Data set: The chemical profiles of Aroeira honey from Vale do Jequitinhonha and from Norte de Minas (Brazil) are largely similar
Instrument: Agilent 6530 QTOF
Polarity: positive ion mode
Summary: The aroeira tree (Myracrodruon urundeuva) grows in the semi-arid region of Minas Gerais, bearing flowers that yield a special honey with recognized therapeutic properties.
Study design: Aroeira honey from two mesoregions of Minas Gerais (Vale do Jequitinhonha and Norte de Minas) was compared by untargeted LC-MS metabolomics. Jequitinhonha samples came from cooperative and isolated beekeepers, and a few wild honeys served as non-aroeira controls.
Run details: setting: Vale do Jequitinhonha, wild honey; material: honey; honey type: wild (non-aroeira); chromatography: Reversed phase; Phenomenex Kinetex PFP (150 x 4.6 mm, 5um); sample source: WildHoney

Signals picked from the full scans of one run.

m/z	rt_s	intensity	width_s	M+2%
201.007	164	4.9e3	23	-
143.019	164	4.5e3	25	-
263.060	164	4.1e3	11	-
381.139	164	3.9e3	12	-
198.969	164	3.6e3	22	-
247.040	164	3.4e3	18	-
191.039	165	1.9e4	13	-
106.065	165	4.7e3	4	-
110.976	165	1.2e4	39	-
922.010	166	1.2e4	9	-
187.018	166	3.6e3	29	-
216.980	166	5.3e3	20	-
132.102	167	5.7e3	7	-
126.948	168	3.9e3	30	-
161.029	168	3.4e3	12	-
112.050	168	1.1e4	4	-
296.076	168	1.1e4	7	-
189.007	168	7.7e3	7	-
287.071	168	4.0e3	4	-
215.050	169	9.1e3	7	-
440.177	169	7.9e3	13	-
185.040	169	4.5e3	17	-
128.986	169	3.7e3	6	-
145.009	169	3.6e3	30	-
249.031	169	3.3e3	6	-
233.063	170	8.5e4	6	2
111.044	170	1.9e4	7	-
198.113	170	1.1e4	7	-
139.040	170	7.7e3	4	-
230.055	170	7.2e3	5	-
125.021	170	7.1e3	8	-
307.060	170	4.4e3	8	-
445.111	170	3.6e3	4	-
292.140	170	1.3e4	11	-
206.044	170	8.7e3	7	-
295.064	170	4.8e3	9	-
415.103	170	4.6e3	6	-
397.094	170	4.5e3	6	-
265.003	170	3.5e3	7	-
361.090	171	6.7e3	11	-
190.107	171	6.5e3	7	-
106.065	171	4.1e3	11	-
395.116	172	8.9e4	8	5
411.090	172	3.5e3	9	-
435.059	173	3.8e3	11	-
142.086	173	3.7e3	7	-
363.090	173	5.9e4	6	-
108.045	173	1.4e4	8	-
319.064	173	9.9e3	10	-
280.063	173	7.3e3	5	-
133.050	173	5.9e3	9	-
199.035	173	3.8e3	5	-
379.063	173	3.4e3	8	-
541.174	174	8.8e3	13	11
232.129	174	3.6e3	9	-
114.948	174	3.5e3	25	-
236.150	175	7.6e4	7	2
321.116	175	5.9e3	23	-
347.095	176	7.0e4	12	-
291.105	176	5.4e3	12	-
169.009	176	3.5e3	31	-
379.121	176	6.2e4	18	-
144.102	177	1.6e5	6	-
270.967	178	4.5e3	30	-
379.179	178	4.2e3	3	-
126.091	178	3.7e3	8	-
398.203	178	3.7e3	9	-
319.100	179	7.8e3	7	-
435.057	179	5.0e3	21	-
247.079	179	4.6e3	5	-
217.068	180	1.2e4	5	-
272.114	181	1.8e4	5	-
290.125	182	4.0e3	6	-
305.085	182	8.5e3	8	-
298.115	182	5.1e3	10	-
258.133	182	3.5e3	10	-
317.086	183	4.0e3	9	-
172.097	183	3.6e3	5	-
261.095	184	2.8e4	4	3
124.040	184	5.3e3	6	-
106.065	185	4.7e3	5	-
460.144	185	7.1e3	4	-
377.106	185	5.1e3	5	-
130.087	186	4.0e4	5	-
407.116	186	8.3e3	5	-
136.062	187	8.6e4	5	-
314.085	187	2.1e4	5	-
119.036	187	1.0e4	5	-
331.102	187	5.0e3	4	-
130.050	187	9.0e3	5	-
172.060	187	7.7e3	4	-
265.023	187	3.6e3	27	-
245.063	188	6.9e3	4	-
302.123	188	1.2e4	6	-
262.129	189	1.9e5	8	2
280.140	189	3.1e4	8	-
216.123	189	2.1e4	9	-
478.153	189	1.8e4	4	5
275.074	189	1.4e4	7	-
289.089	189	4.6e3	26	-
244.118	190	1.3e4	8	-
123.055	190	1.8e4	4	-
234.135	190	6.8e3	8	-
281.143	190	4.7e3	7	-
124.040	192	6.4e3	5	-
152.071	193	9.9e3	5	-
381.088	193	4.4e3	11	-
106.065	195	5.9e3	6	-
144.102	196	2.6e5	5	1
156.102	198	4.5e3	4	-
290.124	199	2.9e4	6	-
308.135	199	8.5e3	6	-
330.088	199	5.1e3	11	-
259.079	200	8.1e3	3	-
272.113	200	5.2e3	6	-
245.064	201	1.7e4	4	-
217.068	201	1.3e4	3	-
146.117	201	3.6e3	4	-
478.153	202	2.2e4	4	-
128.071	202	1.5e4	3	-
331.100	202	1.2e4	6	-
124.039	202	1.2e4	3	-
377.071	202	1.1e4	3	-
465.122	202	6.4e3	6	15
160.133	202	4.9e3	2	-
456.172	202	4.7e3	3	-
348.099	202	4.6e3	3	-
424.180	202	3.7e3	4	-
460.143	202	4.6e4	3	4
294.102	202	2.2e4	3	-
360.166	202	1.6e4	3	5
292.150	202	1.3e4	3	-
420.150	202	9.6e3	3	-
442.193	202	9.5e3	3	-
491.138	202	8.4e3	4	-
109.029	202	6.5e3	5	-
407.117	202	6.1e3	5	-
142.050	202	5.7e3	3	-
438.159	202	5.6e3	3	-
437.129	202	4.4e3	3	-
540.230	202	3.9e3	3	-
176.129	202	3.9e3	3	-
436.145	202	3.6e3	3	-
314.085	203	1.5e5	3	2
158.118	203	1.5e5	2	-
238.072	203	5.3e4	2	-
130.050	203	3.6e4	3	-
303.069	203	3.5e4	4	-
256.082	203	3.1e4	3	-
274.093	203	2.9e4	2	20
226.072	203	1.7e4	3	-
378.176	203	1.3e4	3	-
476.136	203	1.1e4	3	-
342.155	203	1.1e4	3	-
296.075	203	9.5e3	3	-
192.066	203	8.3e3	3	-
114.056	203	7.7e3	2	-
231.085	203	5.6e3	4	-
110.061	203	5.5e3	4	-
330.156	203	5.4e3	3	-
274.129	203	5.4e3	4	-
451.143	203	4.1e3	4	-
622.194	203	3.4e3	3	-
361.111	203	6.7e3	7	-
312.127	203	6.4e3	4	-
329.085	204	5.0e4	6	-
247.080	204	5.8e3	3	-
345.059	205	6.6e3	4	-
413.267	211	7.7e3	77	-
106.066	213	5.4e3	3	-
106.066	220	6.0e3	8	-
302.145	220	5.5e3	6	-
130.050	221	1.2e4	9	-
137.046	221	3.6e3	11	-
238.071	222	4.5e3	12	-
158.118	226	1.1e4	11	-
275.111	233	1.4e4	11	-
130.050	236	1.1e4	7	-
113.035	236	5.3e3	9	-
137.046	238	4.0e3	8	-
113.035	248	5.0e3	9	-
275.111	253	1.0e4	10	4
175.028	253	4.1e3	11	-
156.980	254	3.9e3	8	-
136.062	256	2.5e4	11	-
268.104	258	1.3e4	11	-
121.029	258	3.8e3	26	-
301.142	258	3.3e4	26	-
106.066	258	5.7e3	4	-
923.014	262	3.7e3	20	-
121.051	263	9.9e3	93	-
149.024	267	5.7e4	28	-
922.010	267	1.7e4	21	-
106.066	267	5.4e3	16	-
460.143	270	6.5e3	11	-
132.102	272	3.4e3	13	-
118.920	280	5.6e3	195	-
136.062	281	3.0e4	7	2
268.105	281	1.6e4	7	3
326.124	286	5.5e4	24	4
344.135	287	2.1e4	26	-
116.977	289	5.3e3	173	-
345.138	291	4.3e3	27	-
366.116	296	3.6e3	21	-
132.102	297	6.4e3	9	-
329.085	298	9.1e3	11	-
119.050	300	2.4e4	8	-
136.076	301	1.0e5	8	1
123.044	301	6.4e4	8	-
147.044	301	1.6e4	7	-
121.064	301	8.2e3	16	-
137.060	301	3.4e3	8	-
165.055	301	3.0e4	8	3
121.059	301	7.5e3	5	-
182.081	301	7.4e3	7	-
275.111	303	1.5e4	14	-
143.034	303	4.1e3	16	-
295.159	306	4.0e3	23	-
230.139	307	7.7e3	26	-
294.155	308	2.4e4	24	-
258.134	308	7.5e3	21	-
276.145	308	1.1e5	21	-
248.150	308	4.0e3	22	-
506.187	313	3.3e3	9	-
229.155	317	4.3e3	45	-
136.931	317	7.0e3	427	-
241.155	319	4.4e3	30	-
456.208	325	5.2e3	21	-
121.051	326	9.4e3	94	-
312.145	330	1.2e4	4	-
331.101	330	4.8e3	7	-
184.133	332	5.5e3	5	-
152.057	334	1.1e4	7	-
137.046	334	1.0e4	6	5
121.064	338	6.0e3	4	-
170.082	338	4.1e3	5	-
275.111	340	1.0e5	6	3
144.066	340	9.1e3	5	-
337.080	340	4.1e3	7	-
430.157	345	3.6e3	7	-
270.134	346	7.4e3	5	-
111.044	361	4.9e3	11	-
313.090	361	1.2e4	6	-
266.103	363	7.0e3	4	-
511.193	365	3.6e3	5	-
311.074	370	1.3e4	5	-
437.164	372	9.9e3	4	-
292.118	375	4.6e3	4	-
324.145	377	5.0e3	6	-
311.074	383	3.8e4	4	-
174.149	383	1.4e4	5	-
127.039	383	5.9e3	5	-
109.029	383	5.5e3	5	-
240.124	386	3.8e3	4	-
132.081	391	3.9e3	14	-
161.067	392	4.1e3	13	-
310.129	392	3.7e5	14	-
328.140	393	8.8e4	15	3
264.123	393	1.5e4	14	-
282.134	393	7.3e3	12	-
178.086	393	4.6e3	12	-
174.149	393	3.4e3	5	-
312.135	394	9.4e3	14	-
109.029	395	4.2e4	4	-
292.119	395	1.9e4	15	-
127.039	395	7.2e3	5	-
164.986	396	6.8e3	4	-
472.182	397	8.6e3	7	-
473.127	397	5.4e3	5	-
315.105	397	4.4e3	5	-
293.122	397	3.7e3	14	-
350.122	397	4.1e4	6	5
490.192	397	2.3e4	8	8
512.174	397	6.0e3	6	8
166.087	398	4.5e4	5	-
149.060	398	1.1e4	5	-
105.045	398	6.7e3	5	-
366.096	398	3.7e3	7	16
120.082	398	1.2e6	5	1
103.055	398	1.9e5	4	-
107.050	398	7.3e4	4	-
131.049	398	3.6e4	4	-
105.070	398	9.7e3	5	-
119.073	398	9.0e3	4	-
204.034	398	4.7e3	5	-
118.065	398	4.5e3	4	-
210.050	398	3.4e3	5	-
365.106	399	4.5e3	7	-
201.067	403	3.5e3	3	-
131.930	406	4.4e3	237	-
217.063	411	3.4e3	6	-
125.023	411	4.4e3	5	-
367.150	414	2.1e4	4	4
188.071	414	3.5e3	4	-
311.074	418	7.9e3	7	-
245.103	418	3.5e3	3	-
217.105	422	4.5e3	25	-
335.124	424	7.3e3	4	-
139.039	426	5.1e3	20	-
105.070	429	1.1e4	5	-
266.139	429	6.4e3	17	-
309.059	435	2.5e4	4	-
186.149	435	4.4e3	39	-
269.066	435	3.9e3	4	-
125.024	436	5.1e3	5	-
118.065	440	1.5e4	4	-
138.072	440	2.1e5	4	1
125.040	440	2.4e4	5	-
121.047	440	2.4e4	5	-
184.077	440	7.3e3	4	-
227.126	440	3.9e3	7	-
167.050	441	3.9e3	4	-
311.074	449	6.1e3	4	-
322.202	453	3.9e3	5	-
380.134	455	2.0e4	5	-
524.261	462	3.6e3	3	-
261.132	465	1.8e4	11	-
204.102	473	1.3e4	5	-
137.060	484	7.1e3	4	-
114.092	484	4.8e3	11	-
118.087	486	3.4e3	257	-
128.071	487	5.2e3	5	-
245.100	491	5.8e3	12	-
367.151	496	2.1e4	7	4
349.140	496	2.1e4	7	5
371.168	496	1.3e4	6	-
153.055	497	2.3e4	4	-
116.071	497	9.4e3	4	-
378.119	497	1.4e4	5	-
232.134	502	4.9e3	54	-
153.055	503	7.6e3	4	-
305.158	506	2.4e4	5	-
922.010	508	1.2e4	278	-
389.179	511	3.8e3	4	-
319.136	512	3.8e3	5	-
188.071	516	8.7e4	4	2
144.081	516	1.7e4	4	-
118.066	516	7.8e3	4	-
170.060	516	5.9e3	4	-
143.073	516	5.5e3	4	-
311.104	516	4.1e3	4	-
146.060	516	2.5e4	4	-
371.168	516	1.4e4	20	-
132.081	516	9.7e3	4	-
159.092	516	9.6e3	4	-
130.065	516	4.4e3	4	-
120.081	517	4.0e3	6	-
227.126	518	7.5e3	4	-
431.181	520	4.3e3	7	-
389.179	521	4.1e3	5	-
275.147	523	4.8e3	7	-
289.120	525	3.5e3	4	-
227.126	529	9.1e3	4	-
242.944	529	6.0e3	565	-
310.148	531	1.3e4	5	8
209.115	533	1.4e4	4	-
271.086	534	4.5e3	5	-
289.126	534	1.9e4	5	-
107.073	534	4.1e3	34	-
303.135	535	1.1e5	4	-
285.124	535	1.4e4	4	-
195.092	535	3.8e3	4	-
349.184	538	2.2e4	5	3
146.061	539	2.8e4	4	-
211.131	540	1.5e4	5	-
131.163	541	4.9e3	14	-
227.126	542	9.5e3	5	-
130.160	543	5.4e4	13	-
303.135	546	7.1e4	4	-
285.125	546	8.6e3	4	-
305.151	547	3.8e3	4	-
365.153	550	3.7e3	4	-
209.115	550	1.2e4	5	-
227.126	551	1.3e4	4	-
244.098	551	6.6e3	5	-
211.131	552	3.3e4	4	-
273.102	552	6.6e3	5	-
153.129	552	3.5e3	5	-
135.117	552	3.7e3	5	-
308.132	553	2.2e4	6	8
362.197	556	8.2e3	4	-
285.124	557	8.9e3	4	-
289.161	558	4.2e3	4	-
144.081	561	3.1e4	4	2
215.126	562	4.8e3	20	19
266.158	563	5.8e3	4	-
409.184	563	1.4e4	4	6
359.130	563	3.4e3	5	-
393.210	565	1.8e4	4	-
333.152	568	1.9e4	4	-
273.095	568	9.0e3	6	-
287.140	569	8.0e4	4	-
269.129	569	1.5e4	4	-
409.184	570	7.6e3	5	-
144.045	576	7.2e3	5	-
409.184	579	5.3e4	4	-
189.128	579	5.0e3	4	-
207.138	579	3.5e3	4	-
289.162	579	4.1e3	10	-
144.175	580	2.5e4	12	-
